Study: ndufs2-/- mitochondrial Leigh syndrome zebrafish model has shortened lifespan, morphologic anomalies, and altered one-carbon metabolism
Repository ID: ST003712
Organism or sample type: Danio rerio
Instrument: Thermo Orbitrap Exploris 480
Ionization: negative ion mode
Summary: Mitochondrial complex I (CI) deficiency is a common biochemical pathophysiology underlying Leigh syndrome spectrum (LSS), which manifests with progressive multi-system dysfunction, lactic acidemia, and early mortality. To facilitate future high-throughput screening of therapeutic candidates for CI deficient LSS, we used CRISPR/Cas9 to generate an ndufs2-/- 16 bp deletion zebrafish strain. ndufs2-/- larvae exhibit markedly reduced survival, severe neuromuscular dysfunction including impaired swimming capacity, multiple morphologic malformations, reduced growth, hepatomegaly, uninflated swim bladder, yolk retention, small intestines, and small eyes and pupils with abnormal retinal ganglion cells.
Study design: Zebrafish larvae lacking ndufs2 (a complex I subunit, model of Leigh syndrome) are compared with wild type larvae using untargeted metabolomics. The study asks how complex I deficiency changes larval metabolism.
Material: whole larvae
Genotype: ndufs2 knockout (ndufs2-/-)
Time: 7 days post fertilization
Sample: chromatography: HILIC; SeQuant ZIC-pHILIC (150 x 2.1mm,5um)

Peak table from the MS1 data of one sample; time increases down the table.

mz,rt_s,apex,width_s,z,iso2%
351.133,327,3.7e5,7,-,-
306.084,327,2.2e5,10,-,-
355.163,327,2.2e5,13,-,-
222.031,327,2.0e5,9,-,-
315.072,327,1.9e5,9,-,-
132.013,327,1.5e5,13,-,-
226.997,328,2.4e6,16,-,-
128.036,328,2.2e6,16,-,-
89.025,328,1.9e6,19,-,-
129.020,328,1.8e6,7,-,-
161.046,328,8.2e5,16,-,-
160.062,328,6.9e5,9,-,-
293.079,328,4.9e5,14,-,-
192.067,328,1.8e5,12,-,-
367.107,328,1.6e5,6,-,-
147.046,330,2.3e6,11,1,-
236.005,330,1.1e6,4,-,-
249.050,330,5.2e5,9,-,-
501.666,330,4.2e5,32,2,-
165.069,330,3.4e5,10,-,-
263.016,330,2.8e5,17,-,-
87.045,330,1.8e5,10,-,-
349.077,330,1.5e5,20,-,-
117.056,331,9.7e5,13,-,-
317.149,331,5.8e5,10,1,-
333.123,331,2.4e5,7,-,-
162.940,333,5.4e5,10,-,-
281.151,333,4.1e5,9,-,-
330.070,333,2.7e5,10,-,-
209.950,333,1.9e5,7,-,-
122.025,334,4.6e5,14,-,-
188.057,334,3.7e5,14,-,-
352.052,334,2.8e5,14,-,-
179.068,334,2.4e5,9,-,-
328.101,334,2.2e5,7,-,-
130.096,334,1.6e5,7,-,-
642.092,334,1.5e5,6,-,-
219.107,336,9.3e5,6,-,-
144.031,336,3.8e5,11,-,-
889.667,336,3.7e5,11,1,-
